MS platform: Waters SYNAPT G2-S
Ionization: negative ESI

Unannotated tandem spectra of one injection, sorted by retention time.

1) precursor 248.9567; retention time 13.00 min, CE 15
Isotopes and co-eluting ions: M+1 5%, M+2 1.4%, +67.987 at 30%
++++ [over 70%]: [138.015]
+++ [30 to 70%]: [163.913, 185.354]

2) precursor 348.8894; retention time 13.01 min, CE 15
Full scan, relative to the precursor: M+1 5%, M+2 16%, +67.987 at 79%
++++ [over 70%]: [260.087, 112.987]
+++ [30 to 70%]: [231.020, 223.003, 170.975, 160.036, 197.188, 216.966, 214.949, 305.155]
++ [10 to 30%]: [112.983]

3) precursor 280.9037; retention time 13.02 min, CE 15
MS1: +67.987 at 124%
++++ [over 70%]: [168.140, 175.047]
+++ [30 to 70%]: [164.800, 218.000, 99.926, 100.935, 214.017]

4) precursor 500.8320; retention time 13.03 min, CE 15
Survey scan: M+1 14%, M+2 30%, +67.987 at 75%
++++ [over 70%]: [112.986]
+ [up to 10%]: [100.937, 108.989, 250.086, 134.895, 222.083, 136.894, 217.915, 264.927, 388.093, 99.926, 345.107]

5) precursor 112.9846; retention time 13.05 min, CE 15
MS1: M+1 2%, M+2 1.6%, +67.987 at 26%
++++ [over 70%]: [84.082]
+++ [30 to 70%]: [64.015, 58.070, 68.024]

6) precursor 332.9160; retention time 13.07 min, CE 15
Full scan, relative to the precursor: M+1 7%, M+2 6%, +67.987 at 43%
++++ [over 70%]: [112.984]
+++ [30 to 70%]: [297.006, 190.129, 280.967, 253.138]
++ [10 to 30%]: [191.947, 184.053, 237.114]

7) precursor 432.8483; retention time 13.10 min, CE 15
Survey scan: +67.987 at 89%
++++ [over 70%]: [112.985]
++ [10 to 30%]: [415.363, 113.989, 351.224, 79.930, 192.921]
+ [up to 10%]: [430.409, 144.924, 258.197, 243.008, 136.894, 321.974, 146.035, 377.346, 84.924]

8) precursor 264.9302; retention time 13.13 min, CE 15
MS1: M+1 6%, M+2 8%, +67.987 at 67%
++++ [over 70%]: [132.945, 112.023, 106.954, 132.997]
+++ [30 to 70%]: [235.242, 196.084, 240.168, 79.902, 259.180, 146.089, 166.017, 255.743, 100.063, 151.074, 102.950, 110.898, 205.941, 229.094]

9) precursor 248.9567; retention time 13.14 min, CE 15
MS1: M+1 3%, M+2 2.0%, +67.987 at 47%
++++ [over 70%]: [99.924]
+++ [30 to 70%]: [176.967, 221.057]

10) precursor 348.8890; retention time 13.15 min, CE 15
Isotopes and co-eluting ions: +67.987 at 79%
++++ [over 70%]: [112.985]
+++ [30 to 70%]: [303.143, 218.055, 76.054, 193.012]
++ [10 to 30%]: [265.145, 113.143, 55.902, 128.040, 148.052, 213.149, 263.035, 50.987, 100.931]

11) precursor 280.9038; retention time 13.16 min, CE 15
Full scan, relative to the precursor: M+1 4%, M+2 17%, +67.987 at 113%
++++ [over 70%]: [133.030]
+++ [30 to 70%]: [213.068, 269.081]

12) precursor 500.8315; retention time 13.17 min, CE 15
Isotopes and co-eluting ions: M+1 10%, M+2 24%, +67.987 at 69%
++++ [over 70%]: [112.985]
+++ [30 to 70%]: [113.988]
++ [10 to 30%]: [180.971, 130.038]
+ [up to 10%]: [248.959, 351.052, 200.056, 302.004, 94.047, 316.026]

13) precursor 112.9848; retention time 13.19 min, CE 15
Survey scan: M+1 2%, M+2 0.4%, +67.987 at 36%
++++ [over 70%]: [93.047, 78.079]
+++ [30 to 70%]: [52.953, 92.063, 90.867, 54.009, 87.019, 55.938, 50.912, 99.926, 52.913, 61.008, 61.944]

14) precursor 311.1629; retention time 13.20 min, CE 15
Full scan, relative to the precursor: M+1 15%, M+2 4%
++++ [over 70%]: [311.164]
+++ [30 to 70%]: [183.010]
++ [10 to 30%]: [184.015]
+ [up to 10%]: [119.049, 197.026, 104.979, 185.006, 249.117, 205.158, 301.943, 196.014, 103.948, 155.985, 57.921, 206.963, 182.923, 183.032, 197.019]

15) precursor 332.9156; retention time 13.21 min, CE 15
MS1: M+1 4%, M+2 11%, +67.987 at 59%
++++ [over 70%]: [112.985]
+++ [30 to 70%]: [239.093, 191.806, 146.055, 266.142, 194.044]
++ [10 to 30%]: [116.927, 119.024, 293.994, 97.010, 258.950]

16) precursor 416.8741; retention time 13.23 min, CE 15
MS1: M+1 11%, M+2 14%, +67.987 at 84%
++++ [over 70%]: [112.985]
++ [10 to 30%]: [265.144, 351.921, 313.259, 264.045, 101.934]
+ [up to 10%]: [212.867, 223.170, 238.830, 340.060, 317.166, 331.024, 180.971, 303.125]

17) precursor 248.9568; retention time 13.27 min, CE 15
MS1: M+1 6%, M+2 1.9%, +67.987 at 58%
++++ [over 70%]: [232.810, 148.189, 212.987]
+++ [30 to 70%]: [192.994, 199.048, 166.013, 202.094, 171.958, 141.130, 169.039, 128.902, 223.098, 234.758, 182.031, 209.800, 233.750, 209.848, 230.960]

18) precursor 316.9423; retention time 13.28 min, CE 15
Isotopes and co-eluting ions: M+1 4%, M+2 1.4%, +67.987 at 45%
++++ [over 70%]: [151.083, 272.048, 112.983]
+++ [30 to 70%]: [84.989, 167.030, 122.022, 274.031, 218.812]
++ [10 to 30%]: [56.961, 214.057]

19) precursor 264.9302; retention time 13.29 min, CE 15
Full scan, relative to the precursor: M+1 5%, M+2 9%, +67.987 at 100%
++++ [over 70%]: [218.956, 188.933, 112.986]
+++ [30 to 70%]: [197.070, 165.041, 112.989]

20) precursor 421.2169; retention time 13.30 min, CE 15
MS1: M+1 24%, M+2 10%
++++ [over 70%]: [421.217]
++ [10 to 30%]: [80.964, 353.192]
+ [up to 10%]: [132.957, 128.029, 337.156, 180.036, 205.157, 357.156, 291.083, 144.960, 302.022, 316.166, 311.157, 104.951, 127.108, 354.195, 354.355]

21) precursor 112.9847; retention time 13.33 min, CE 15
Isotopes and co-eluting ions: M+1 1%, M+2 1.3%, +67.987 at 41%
++++ [over 70%]: [58.079, 54.072, 97.074, 95.125]
+++ [30 to 70%]: [70.100, 93.867, 109.948, 53.015, 97.930, 56.067, 61.044, 74.024, 104.949, 107.080, 102.990]

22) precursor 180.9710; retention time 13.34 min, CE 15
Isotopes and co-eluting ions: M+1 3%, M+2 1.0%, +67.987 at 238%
++++ [over 70%]: [134.722]

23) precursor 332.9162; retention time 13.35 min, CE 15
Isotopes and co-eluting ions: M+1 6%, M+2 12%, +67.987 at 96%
++++ [over 70%]: [293.116, 290.114, 232.070]
+++ [30 to 70%]: [181.969, 120.042, 253.171, 131.090, 206.040, 279.133, 108.928, 112.984, 133.049, 220.993, 267.028]

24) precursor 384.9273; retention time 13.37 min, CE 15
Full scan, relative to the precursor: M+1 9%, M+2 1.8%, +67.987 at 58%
++++ [over 70%]: [112.985]
+++ [30 to 70%]: [194.807, 113.991, 235.075, 181.070, 311.168, 326.176, 197.024]
++ [10 to 30%]: [228.066, 288.341, 370.121, 146.991, 180.063, 239.067, 158.929, 104.126, 116.929, 227.019]

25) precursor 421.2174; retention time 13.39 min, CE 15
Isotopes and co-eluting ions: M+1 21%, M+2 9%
++++ [over 70%]: [421.217]
++ [10 to 30%]: [80.965]
+ [up to 10%]: [243.996, 353.194, 252.293, 177.118, 138.167, 229.989, 202.873, 171.797, 410.676, 168.076, 227.124, 407.333, 330.976, 402.940, 205.157, 333.074]

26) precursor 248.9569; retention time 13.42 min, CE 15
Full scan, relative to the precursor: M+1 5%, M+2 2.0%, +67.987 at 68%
++++ [over 70%]: [102.972]
+++ [30 to 70%]: [86.939, 159.966, 100.936, 187.882, 186.951, 138.904, 140.873, 192.840]
++ [10 to 30%]: [207.017, 87.043, 94.026, 158.866]

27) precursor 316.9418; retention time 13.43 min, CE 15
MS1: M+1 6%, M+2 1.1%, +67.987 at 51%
++++ [over 70%]: [174.954, 130.965]
+++ [30 to 70%]: [146.960]
++ [10 to 30%]: [86.975, 184.888, 225.123, 84.939, 101.950, 223.023, 85.936, 113.889, 230.802]
+ [up to 10%]: [143.050, 202.898, 152.872, 76.969, 138.891, 209.884]

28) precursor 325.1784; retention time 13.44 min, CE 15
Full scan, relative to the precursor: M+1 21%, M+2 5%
++++ [over 70%]: [325.179]
+++ [30 to 70%]: [183.011]
++ [10 to 30%]: [197.028, 174.954, 130.965]
+ [up to 10%]: [185.008, 171.855, 170.002, 146.957, 102.936, 184.013, 184.018, 225.057, 114.950, 155.990, 174.972, 86.979, 234.879]

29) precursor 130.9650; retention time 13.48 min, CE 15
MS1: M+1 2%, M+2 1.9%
++++ [over 70%]: [99.925]

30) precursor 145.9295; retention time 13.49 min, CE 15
++++ [over 70%]: [90.719]
+++ [30 to 70%]: [140.605, 84.930]

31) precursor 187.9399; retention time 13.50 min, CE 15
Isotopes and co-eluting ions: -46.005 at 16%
++++ [over 70%]: [101.038, 146.897, 101.950]

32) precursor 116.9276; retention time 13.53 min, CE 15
++++ [over 70%]: [99.925]
+++ [30 to 70%]: [116.927, 100.925]
+ [up to 10%]: [55.979, 51.001]

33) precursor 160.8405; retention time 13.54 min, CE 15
++++ [over 70%]: [160.840]
++ [10 to 30%]: [115.918, 154.113]

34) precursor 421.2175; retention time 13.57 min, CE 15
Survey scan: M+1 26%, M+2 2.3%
++++ [over 70%]: [102.947]
+++ [30 to 70%]: [250.837, 146.936, 218.866, 421.215, 206.847, 222.842, 174.875, 149.906, 80.964, 151.921]
++ [10 to 30%]: [130.890, 272.816, 313.733, 101.923, 150.914, 89.892, 102.955]

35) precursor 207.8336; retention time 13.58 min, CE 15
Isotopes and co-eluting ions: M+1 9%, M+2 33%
++++ [over 70%]: [162.838, 127.869, 125.872]
+++ [30 to 70%]: [164.836]
++ [10 to 30%]: [165.065, 142.904, 164.831]

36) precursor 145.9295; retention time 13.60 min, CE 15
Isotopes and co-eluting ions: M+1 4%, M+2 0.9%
++++ [over 70%]: [112.354, 96.070]
+++ [30 to 70%]: [72.951, 92.297, 54.223]
++ [10 to 30%]: [92.482]

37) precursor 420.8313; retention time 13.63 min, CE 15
++++ [over 70%]: [174.876, 102.948, 206.850]
+++ [30 to 70%]: [218.867, 130.885, 146.937, 166.909, 149.906]
++ [10 to 30%]: [149.910, 151.913, 151.922, 128.872, 201.884, 239.899, 356.818, 246.891, 168.887, 162.931]

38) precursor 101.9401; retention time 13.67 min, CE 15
++++ [over 70%]: [79.367]

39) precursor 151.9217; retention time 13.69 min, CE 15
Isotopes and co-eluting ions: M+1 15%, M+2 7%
++++ [over 70%]: [133.893, 131.894]

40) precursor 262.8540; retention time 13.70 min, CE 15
++++ [over 70%]: [204.850, 201.837, 225.868, 159.889]
+++ [30 to 70%]: [127.049, 161.870, 227.860, 227.848, 185.881]

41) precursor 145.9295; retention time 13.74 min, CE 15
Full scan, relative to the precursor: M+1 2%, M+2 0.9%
++++ [over 70%]: [66.942, 70.954]
+++ [30 to 70%]: [123.028, 86.993, 143.068]
++ [10 to 30%]: [62.998]

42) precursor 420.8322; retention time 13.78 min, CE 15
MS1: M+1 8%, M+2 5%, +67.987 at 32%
++++ [over 70%]: [149.907, 174.876, 218.867]
+++ [30 to 70%]: [222.840, 130.887, 102.947, 146.938, 206.850, 250.837]
++ [10 to 30%]: [206.845, 220.848, 151.922, 148.897, 172.864, 131.895, 239.902, 329.865, 172.857]

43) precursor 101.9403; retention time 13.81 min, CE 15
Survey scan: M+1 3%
++++ [over 70%]: [78.737]

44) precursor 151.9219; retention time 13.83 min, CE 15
++++ [over 70%]: [82.331]

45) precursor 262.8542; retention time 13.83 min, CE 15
++++ [over 70%]: [225.866, 208.860, 147.892]
+++ [30 to 70%]: [227.846, 209.861, 209.854, 115.038, 145.059]
++ [10 to 30%]: [161.892, 226.861, 216.828, 221.974, 230.848]

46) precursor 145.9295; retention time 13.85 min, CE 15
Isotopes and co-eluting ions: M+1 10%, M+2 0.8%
++++ [over 70%]: [56.462]
+++ [30 to 70%]: [51.334, 114.463, 72.535, 53.923, 79.385, 133.018, 65.448, 66.041, 62.311, 78.624]
++ [10 to 30%]: [70.489]

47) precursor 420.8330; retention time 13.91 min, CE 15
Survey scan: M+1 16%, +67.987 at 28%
++++ [over 70%]: [206.848]
+++ [30 to 70%]: [102.948, 149.908, 250.835, 218.866, 174.877]
++ [10 to 30%]: [146.939, 222.841, 239.900, 172.864, 151.921, 204.855, 149.903, 146.933, 248.843, 313.761, 133.912, 205.855]

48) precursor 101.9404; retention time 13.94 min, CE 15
++++ [over 70%]: [75.617]

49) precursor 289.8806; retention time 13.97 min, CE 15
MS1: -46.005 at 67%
++++ [over 70%]: [227.850, 228.881]
+++ [30 to 70%]: [208.865, 209.872, 225.806, 245.841, 200.879, 211.864, 207.854, 127.956, 210.872, 245.855]
++ [10 to 30%]: [226.873, 163.903, 148.014, 204.844, 231.864, 227.842]

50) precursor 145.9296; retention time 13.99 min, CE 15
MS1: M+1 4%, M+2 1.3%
++++ [over 70%]: [79.499]
+++ [30 to 70%]: [75.546]

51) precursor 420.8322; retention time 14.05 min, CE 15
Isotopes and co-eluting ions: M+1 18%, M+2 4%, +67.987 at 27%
++++ [over 70%]: [151.922]
+++ [30 to 70%]: [206.850, 174.877, 222.845]
++ [10 to 30%]: [294.823, 195.909, 146.937, 262.856, 239.899, 116.925, 128.872, 220.838, 220.849, 102.948, 149.906, 130.887, 152.922, 204.853]

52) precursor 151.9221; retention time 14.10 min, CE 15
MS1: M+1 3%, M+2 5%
++++ [over 70%]: [136.945]

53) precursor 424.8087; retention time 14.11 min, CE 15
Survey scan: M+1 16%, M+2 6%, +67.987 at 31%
++++ [over 70%]: [206.848]
+++ [30 to 70%]: [271.872]
++ [10 to 30%]: [294.822, 250.836, 226.879, 224.839, 166.909, 371.762, 204.849, 232.825, 268.845, 338.131, 366.785, 289.876, 356.814, 291.786]
+ [up to 10%]: [150.895, 196.881]

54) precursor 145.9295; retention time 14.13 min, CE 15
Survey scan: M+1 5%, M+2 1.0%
++++ [over 70%]: [54.887, 58.075]
+++ [30 to 70%]: [95.480, 118.964, 113.117]
++ [10 to 30%]: [82.346]

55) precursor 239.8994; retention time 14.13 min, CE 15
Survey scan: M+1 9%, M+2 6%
++++ [over 70%]: [136.939, 207.856, 149.904, 151.897]
+++ [30 to 70%]: [150.916, 150.911, 131.897, 148.899, 130.965, 145.946, 203.825, 133.904]
++ [10 to 30%]: [148.891, 170.885, 190.074]

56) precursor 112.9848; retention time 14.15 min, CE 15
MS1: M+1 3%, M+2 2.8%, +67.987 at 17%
++++ [over 70%]: [99.924, 100.386, 93.501]

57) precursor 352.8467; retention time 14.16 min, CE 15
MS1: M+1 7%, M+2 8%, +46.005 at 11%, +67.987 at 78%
++++ [over 70%]: [149.907, 131.895, 130.888, 151.921, 206.844]
+++ [30 to 70%]: [131.879, 132.903, 172.859, 148.899, 150.914, 239.901, 222.919, 292.809, 153.916, 270.733, 149.903, 77.032, 204.852]

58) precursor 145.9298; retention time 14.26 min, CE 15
++++ [over 70%]: [56.290]

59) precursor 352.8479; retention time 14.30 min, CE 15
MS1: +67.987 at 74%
++++ [over 70%]: [149.908]
+++ [30 to 70%]: [130.889, 148.898, 149.903, 131.895, 78.959, 174.876, 166.012, 204.834, 206.847, 226.159, 116.928, 102.947, 218.864]
++ [10 to 30%]: [149.914, 196.912, 294.822, 263.882]

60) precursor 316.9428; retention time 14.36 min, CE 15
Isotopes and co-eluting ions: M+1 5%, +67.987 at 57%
++++ [over 70%]: [228.891, 198.871]
+++ [30 to 70%]: [129.875, 210.878, 130.966, 226.870, 191.860, 229.890, 209.872]
++ [10 to 30%]: [180.913, 226.879, 253.863, 228.289, 208.862, 272.880, 162.895, 202.901, 227.881]
